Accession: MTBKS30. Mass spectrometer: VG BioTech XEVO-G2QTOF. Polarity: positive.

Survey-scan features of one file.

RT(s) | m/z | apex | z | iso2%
57 | 363.070 | 5.8e2 | - | -
57 | 354.107 | 5.5e2 | 2 | -
57 | 458.187 | 5.1e2 | - | -
57 | 199.064 | 1.2e3 | - | -
57 | 186.076 | 1.0e3 | - | -
57 | 738.156 | 1.0e3 | - | -
57 | 174.113 | 5.8e2 | - | -
57 | 287.097 | 5.4e2 | - | -
57 | 264.074 | 5.3e2 | - | -
57 | 294.191 | 1.4e3 | - | -
57 | 133.141 | 1.2e3 | - | -
57 | 199.061 | 9.2e2 | - | -
57 | 147.066 | 8.9e2 | - | -
57 | 189.040 | 7.0e2 | - | -
57 | 361.133 | 6.8e2 | - | -
57 | 143.035 | 6.0e2 | - | -
57 | 541.647 | 5.9e2 | - | -
57 | 183.068 | 5.6e2 | - | -
57 | 95.049 | 5.6e2 | - | -
57 | 146.088 | 5.1e2 | - | -
57 | 109.028 | 1.3e3 | - | -
57 | 147.077 | 7.9e2 | - | -
57 | 137.081 | 7.6e2 | - | -
57 | 101.059 | 8.9e2 | - | -
57 | 576.100 | 8.7e2 | - | -
57 | 558.088 | 8.7e2 | - | -
57 | 128.070 | 8.3e2 | - | -
57 | 351.062 | 6.7e2 | - | -
57 | 253.071 | 6.3e2 | - | -
57 | 523.192 | 6.1e2 | - | -
57 | 162.114 | 4.9e2 | - | -
57 | 87.045 | 4.7e2 | - | -
57 | 128.107 | 1.5e3 | - | -
57 | 344.133 | 1.5e3 | 1 | 20
57 | 396.042 | 1.3e3 | - | -
57 | 99.044 | 1.2e3 | - | -
57 | 544.138 | 9.9e2 | - | -
57 | 188.127 | 9.3e2 | - | -
57 | 275.072 | 8.6e2 | - | -
57 | 272.114 | 8.0e2 | - | -
57 | 712.203 | 6.9e2 | - | -
57 | 174.110 | 6.5e2 | - | -
57 | 141.016 | 6.3e2 | - | -
57 | 150.078 | 6.1e2 | - | -
57 | 295.100 | 5.8e2 | - | -
57 | 133.049 | 5.6e2 | - | -
57 | 115.039 | 1.1e3 | - | -
57 | 251.140 | 7.2e2 | - | -
57 | 705.200 | 5.8e2 | - | -
57 | 523.182 | 5.6e2 | - | -
57 | 199.107 | 5.6e2 | - | -
57 | 310.089 | 5.3e2 | - | -
57 | 143.125 | 5.2e2 | - | -
57 | 241.071 | 5.1e2 | - | -
57 | 253.076 | 5.1e2 | - | -
57 | 217.119 | 5.0e2 | - | -
57 | 350.143 | 5.0e2 | - | -
58 | 137.060 | 1.1e3 | - | -
58 | 705.184 | 5.3e2 | - | -
58 | 205.117 | 5.3e2 | - | -
58 | 525.667 | 5.3e2 | - | -
58 | 172.098 | 5.0e2 | - | -
58 | 230.160 | 4.7e2 | - | -
58 | 160.097 | 1.6e3 | - | -
58 | 128.041 | 8.5e2 | - | -
58 | 275.068 | 7.6e2 | - | -
58 | 146.093 | 5.4e2 | - | -
58 | 294.004 | 5.2e2 | - | -
58 | 146.116 | 5.2e2 | - | -
58 | 541.141 | 8.7e2 | - | -
58 | 204.124 | 7.6e2 | - | -
58 | 944.314 | 4.9e2 | - | -
58 | 130.086 | 1.5e3 | - | -
58 | 275.993 | 1.2e3 | - | -
58 | 189.037 | 6.9e2 | - | -
58 | 739.167 | 5.3e2 | - | -
58 | 370.085 | 4.7e2 | - | -
58 | 200.167 | 7.8e2 | - | -
58 | 271.085 | 6.1e2 | - | -
58 | 490.167 | 6.0e2 | - | -
58 | 396.032 | 1.4e3 | 1 | -
58 | 354.111 | 7.2e2 | - | -
58 | 186.074 | 6.2e2 | - | -
58 | 147.062 | 5.9e2 | - | -
58 | 177.040 | 5.4e2 | - | -
58 | 837.143 | 5.1e2 | - | -
58 | 146.049 | 5.0e2 | - | -
58 | 441.094 | 4.9e2 | - | -
58 | 664.116 | 5.7e2 | - | -
58 | 303.156 | 5.0e2 | - | -
58 | 241.154 | 1.4e3 | - | -
58 | 263.018 | 1.1e3 | - | -
58 | 354.107 | 8.7e2 | - | -
58 | 837.125 | 4.9e2 | - | -
58 | 228.047 | 9.8e2 | - | -
58 | 241.161 | 9.3e2 | - | -
58 | 154.086 | 9.2e2 | - | -
58 | 241.077 | 4.9e2 | - | -
58 | 476.163 | 4.8e2 | - | -
59 | 310.089 | 9.3e2 | - | -
59 | 738.127 | 4.9e2 | - | -
59 | 738.149 | 7.0e2 | - | -
59 | 544.130 | 5.7e2 | - | -
59 | 154.083 | 6.5e2 | - | -
59 | 162.021 | 6.2e2 | - | -
59 | 343.128 | 4.6e2 | - | -
59 | 326.120 | 4.8e2 | - | -
59 | 396.036 | 1.5e3 | - | -
59 | 181.049 | 1.1e3 | - | -
59 | 158.117 | 1.1e3 | - | -
59 | 202.144 | 9.4e2 | - | -
59 | 325.105 | 5.8e2 | - | -
59 | 199.154 | 5.4e2 | - | -
59 | 364.233 | 1.3e3 | - | -
59 | 178.086 | 5.6e2 | - | -
59 | 154.086 | 4.7e2 | - | -
60 | 460.214 | 6.3e2 | - | -
60 | 344.136 | 6.3e2 | - | -
60 | 143.034 | 5.1e2 | - | -
60 | 128.069 | 5.3e2 | - | -
60 | 233.058 | 5.0e2 | - | -
60 | 351.073 | 5.4e2 | - | -
60 | 175.106 | 9.0e2 | - | -
60 | 460.203 | 9.6e2 | - | -
60 | 261.038 | 8.6e2 | - | -
60 | 344.096 | 1.1e3 | - | -
60 | 228.054 | 6.0e2 | - | -
61 | 337.088 | 1.5e3 | - | -
61 | 147.071 | 5.9e2 | - | -
61 | 463.069 | 5.3e2 | - | -
61 | 263.017 | 9.6e2 | - | -
61 | 543.152 | 5.4e2 | - | -
61 | 160.100 | 5.1e2 | - | -
61 | 99.044 | 5.1e2 | - | -
61 | 158.114 | 4.8e2 | - | -
61 | 344.089 | 8.8e2 | - | -
61 | 256.081 | 7.2e2 | - | -
61 | 465.205 | 4.7e2 | - | -
61 | 543.137 | 7.7e2 | - | -
61 | 463.061 | 6.7e2 | - | -
61 | 405.008 | 6.4e2 | - | -
61 | 307.086 | 5.6e2 | - | -
62 | 309.096 | 6.4e2 | - | -
62 | 109.029 | 5.0e2 | - | -
62 | 199.152 | 4.9e2 | - | -
62 | 275.994 | 1.2e3 | 1 | -
62 | 199.155 | 6.4e2 | - | -
62 | 495.013 | 7.1e2 | - | -
62 | 335.070 | 5.9e2 | - | -
63 | 188.092 | 4.7e2 | - | -
63 | 396.035 | 8.6e2 | - | -
63 | 352.135 | 5.0e2 | - | -
63 | 179.048 | 5.0e2 | - | -
65 | 138.056 | 7.0e2 | - | -
65 | 236.150 | 6.0e2 | - | -
65 | 189.037 | 5.1e2 | - | -
65 | 128.950 | 5.8e2 | - | -
65 | 277.972 | 6.9e2 | - | -
65 | 263.017 | 5.5e2 | - | -
66 | 129.020 | 6.2e2 | - | -
66 | 157.014 | 6.4e2 | 1 | -
66 | 205.951 | 9.4e2 | - | -
66 | 130.966 | 4.7e2 | - | -
66 | 277.976 | 8.6e2 | - | -
66 | 275.989 | 4.7e2 | - | -
67 | 277.973 | 8.4e2 | - | -
67 | 179.049 | 5.3e2 | - | -
67 | 189.043 | 5.2e2 | - | -
67 | 130.968 | 4.7e2 | - | -
68 | 189.040 | 4.9e2 | - | -
69 | 188.091 | 9.7e2 | - | -
70 | 175.023 | 5.8e2 | - | -
70 | 128.950 | 6.0e2 | - | -
70 | 188.092 | 7.5e2 | - | -
70 | 202.952 | 6.2e2 | - | -
70 | 381.086 | 4.6e2 | - | -
71 | 160.060 | 5.3e2 | - | -
71 | 141.958 | 8.2e2 | - | -
72 | 118.086 | 1.1e3 | 1 | -
72 | 201.955 | 4.8e2 | - | -
72 | 130.966 | 6.3e2 | - | -
72 | 174.076 | 1.1e3 | - | -
72 | 256.085 | 7.9e2 | - | -
73 | 128.070 | 5.8e2 | - | -
73 | 128.952 | 5.1e2 | - | -
73 | 124.039 | 1.3e3 | - | -
73 | 256.082 | 9.9e2 | - | -
74 | 256.079 | 8.8e2 | - | -
74 | 157.013 | 1.2e3 | - | -
74 | 263.956 | 5.1e2 | - | -
74 | 291.954 | 4.9e2 | - | -
74 | 146.091 | 5.0e2 | - | -
74 | 381.076 | 5.0e2 | - | -
75 | 146.117 | 4.7e2 | - | -
75 | 141.957 | 7.5e2 | - | -
75 | 201.956 | 5.4e2 | - | -
75 | 130.086 | 1.1e3 | - | -
75 | 147.029 | 5.9e2 | - | -
76 | 263.956 | 5.7e2 | - | -
77 | 157.015 | 8.7e2 | - | -
77 | 133.140 | 4.7e2 | - | -
77 | 160.060 | 1.4e3 | - | -
77 | 352.041 | 5.1e2 | - | -
77 | 133.142 | 6.9e2 | - | -
77 | 127.039 | 4.7e2 | - | -
78 | 128.107 | 1.4e3 | - | -
78 | 160.097 | 1.3e3 | - | -
78 | 335.073 | 6.6e2 | - | -
78 | 337.092 | 5.5e2 | - | -
79 | 179.051 | 5.9e2 | - | -
79 | 337.087 | 5.1e2 | - | -
79 | 309.099 | 6.0e2 | - | -
79 | 198.150 | 5.4e2 | - | -
80 | 157.013 | 9.1e2 | - | -
80 | 202.952 | 4.8e2 | - | -
80 | 169.036 | 5.2e2 | - | -
81 | 344.135 | 1.2e3 | - | -
81 | 169.040 | 4.9e2 | - | -
81 | 335.071 | 7.0e2 | - | -
82 | 229.156 | 1.0e3 | - | -
82 | 198.153 | 8.2e2 | - | -
82 | 182.081 | 1.3e3 | - | -
82 | 169.032 | 5.5e2 | - | -
82 | 130.052 | 5.1e2 | - | -
82 | 344.134 | 8.8e2 | - | -
83 | 141.958 | 8.4e2 | - | -
83 | 137.060 | 4.8e2 | - | -
83 | 263.954 | 4.7e2 | 1 | -
84 | 229.151 | 9.1e2 | 1 | -
84 | 303.154 | 5.2e2 | - | -
84 | 233.057 | 7.6e2 | - | -
84 | 393.982 | 5.1e2 | - | -
84 | 137.058 | 9.4e2 | - | -
84 | 309.086 | 1.0e3 | - | -
85 | 310.089 | 9.8e2 | - | -
85 | 154.086 | 5.7e2 | - | -
85 | 157.012 | 8.0e2 | - | -
85 | 233.061 | 6.8e2 | 1 | -
85 | 202.179 | 4.7e2 | - | -
85 | 181.053 | 6.0e2 | - | -
85 | 162.022 | 7.5e2 | - | -
85 | 229.155 | 1.0e3 | - | -
85 | 157.010 | 6.2e2 | - | -
86 | 465.211 | 1.1e3 | - | -
86 | 181.050 | 5.8e2 | - | -
86 | 128.951 | 5.6e2 | - | -
86 | 130.966 | 5.6e2 | - | -
87 | 291.950 | 4.6e2 | - | -
87 | 154.086 | 9.0e2 | - | -
87 | 157.014 | 9.3e2 | - | -
87 | 465.204 | 7.6e2 | - | -
87 | 202.951 | 4.8e2 | - | -
87 | 141.960 | 7.8e2 | - | -
87 | 175.022 | 5.1e2 | - | -
87 | 137.059 | 1.5e3 | - | -
88 | 291.952 | 5.6e2 | - | -
88 | 188.090 | 5.8e2 | - | -
89 | 291.954 | 6.3e2 | - | -
89 | 147.028 | 1.0e3 | - | -
90 | 393.982 | 1.6e3 | - | -
90 | 111.007 | 1.2e3 | - | -
90 | 263.957 | 7.2e2 | - | -
90 | 157.013 | 1.4e3 | 1 | -
90 | 335.941 | 5.7e2 | 1 | -
90 | 201.956 | 9.1e2 | - | -
90 | 144.102 | 5.8e2 | - | -
90 | 175.022 | 5.8e2 | - | -
90 | 291.949 | 5.7e2 | - | -
91 | 393.979 | 1.3e3 | 1 | -
91 | 437.980 | 5.3e2 | - | -
91 | 188.095 | 5.7e2 | - | -
92 | 437.973 | 8.2e2 | - | -
92 | 201.955 | 7.4e2 | - | -
92 | 241.153 | 5.4e2 | - | -
93 | 437.971 | 4.7e2 | - | -
94 | 200.164 | 5.2e2 | - | -
94 | 241.156 | 5.0e2 | - | -
96 | 188.091 | 7.9e2 | 1 | -
96 | 130.050 | 7.6e2 | - | -
96 | 138.091 | 6.6e2 | - | -
97 | 308.092 | 5.4e2 | - | -
97 | 294.190 | 8.6e2 | 1 | -
97 | 241.153 | 5.9e2 | - | -
98 | 229.157 | 6.5e2 | - | -
98 | 182.080 | 4.7e2 | - | -
99 | 241.155 | 5.9e2 | - | -
99 | 344.096 | 7.2e2 | - | -
99 | 153.040 | 5.2e2 | - | -
100 | 128.951 | 5.7e2 | - | -
100 | 344.090 | 9.5e2 | - | -
100 | 241.157 | 5.0e2 | - | -
101 | 141.958 | 1.2e3 | - | -
102 | 229.154 | 9.2e2 | - | -
104 | 202.144 | 8.4e2 | - | -
104 | 251.637 | 5.5e2 | - | -
104 | 202.950 | 5.2e2 | - | -
104 | 278.121 | 4.9e2 | - | -
105 | 175.083 | 7.0e2 | - | -
105 | 251.140 | 1.6e3 | - | -
105 | 142.121 | 5.5e2 | - | -
105 | 292.024 | 7.3e2 | - | -
105 | 333.136 | 6.4e2 | - | -
106 | 170.045 | 5.2e2 | - | -
106 | 242.065 | 4.6e2 | - | -
106 | 199.152 | 1.3e3 | - | -
106 | 136.076 | 6.6e2 | - | -
107 | 165.054 | 1.2e3 | - | -
107 | 141.958 | 6.7e2 | - | -
107 | 170.043 | 5.3e2 | - | -
107 | 200.163 | 5.5e2 | - | -
108 | 176.090 | 9.9e2 | - | -
108 | 420.222 | 8.9e2 | - | -
109 | 139.094 | 6.6e2 | - | -
109 | 432.218 | 4.9e2 | - | -
109 | 86.096 | 1.6e3 | - | -
109 | 406.204 | 6.1e2 | - | -
109 | 133.104 | 5.0e2 | - | -
109 | 176.092 | 8.2e2 | - | -
109 | 476.125 | 5.4e2 | - | -
109 | 226.071 | 4.7e2 | - | -
109 | 163.039 | 9.7e2 | - | -
109 | 142.122 | 6.3e2 | - | -
109 | 170.046 | 5.8e2 | - | -
109 | 308.197 | 1.1e3 | 1 | -
109 | 139.095 | 6.7e2 | - | -
109 | 200.163 | 5.2e2 | - | -
109 | 176.087 | 4.7e2 | - | -
110 | 237.089 | 7.4e2 | - | -
110 | 200.165 | 6.2e2 | - | -
110 | 206.106 | 5.0e2 | - | -
110 | 237.085 | 1.1e3 | - | -
110 | 176.094 | 5.3e2 | - | -
111 | 251.140 | 5.3e2 | - | -
111 | 133.105 | 5.2e2 | - | -
111 | 181.050 | 8.1e2 | - | -
112 | 167.071 | 1.2e3 | 1 | -
112 | 146.060 | 8.1e2 | - | -
112 | 268.105 | 8.0e2 | - | -
112 | 308.200 | 7.8e2 | - | -
112 | 268.111 | 6.6e2 | - | -
112 | 476.118 | 5.9e2 | - | -
112 | 268.096 | 5.6e2 | - | -
112 | 325.141 | 5.1e2 | - | -
113 | 146.056 | 5.4e2 | - | -
113 | 189.123 | 4.7e2 | - | -
113 | 308.196 | 4.9e2 | - | -
113 | 251.139 | 4.7e2 | - | -
113 | 212.090 | 5.8e2 | - | -
113 | 128.951 | 4.9e2 | - | -
113 | 130.966 | 6.9e2 | - | -
114 | 188.127 | 6.1e2 | - | -
114 | 364.231 | 1.5e3 | - | -
115 | 269.149 | 9.1e2 | - | -
115 | 139.040 | 7.7e2 | - | -
115 | 476.136 | 5.4e2 | - | -
115 | 130.966 | 6.0e2 | - | -
115 | 152.056 | 8.9e2 | - | -
115 | 305.170 | 7.5e2 | - | -
116 | 204.183 | 4.6e2 | - | -
116 | 171.064 | 6.7e2 | - | -
116 | 355.102 | 4.8e2 | - | -
116 | 325.136 | 8.1e2 | - | -
116 | 186.078 | 5.0e2 | - | -
116 | 139.039 | 9.1e2 | - | -
117 | 158.961 | 1.6e3 | - | -
117 | 326.144 | 5.0e2 | - | -
117 | 237.088 | 1.0e3 | - | -
117 | 211.060 | 8.5e2 | - | -
117 | 181.050 | 8.4e2 | - | -
117 | 132.101 | 6.6e2 | - | -
117 | 474.111 | 5.2e2 | 1 | -
117 | 346.122 | 5.0e2 | - | -
118 | 178.086 | 8.8e2 | - | -
118 | 346.113 | 1.0e3 | - | -
118 | 326.149 | 5.0e2 | - | -
118 | 241.155 | 1.0e3 | - | -
118 | 259.080 | 5.7e2 | - | -
118 | 265.155 | 7.2e2 | - | -
118 | 146.060 | 6.7e2 | 1 | -
118 | 326.145 | 5.0e2 | - | -
119 | 237.088 | 1.5e3 | - | -
119 | 415.093 | 5.2e2 | - | -
119 | 138.091 | 7.7e2 | - | -
119 | 352.141 | 6.3e2 | - | -
119 | 198.081 | 7.7e2 | - | -
119 | 258.143 | 5.0e2 | - | -
119 | 137.059 | 8.2e2 | - | -
119 | 123.043 | 4.9e2 | - | -
119 | 605.239 | 6.2e2 | - | -
120 | 229.153 | 8.5e2 | - | -
120 | 302.088 | 6.4e2 | - | -
120 | 415.107 | 4.7e2 | - | -
120 | 123.043 | 4.6e2 | - | -
120 | 211.061 | 1.2e3 | - | -
120 | 355.103 | 7.8e2 | - | -
120 | 254.161 | 5.0e2 | - | -
120 | 222.097 | 1.2e3 | - | -
120 | 259.074 | 1.0e3 | - | -
120 | 597.230 | 9.4e2 | - | -
120 | 146.165 | 7.8e2 | - | -
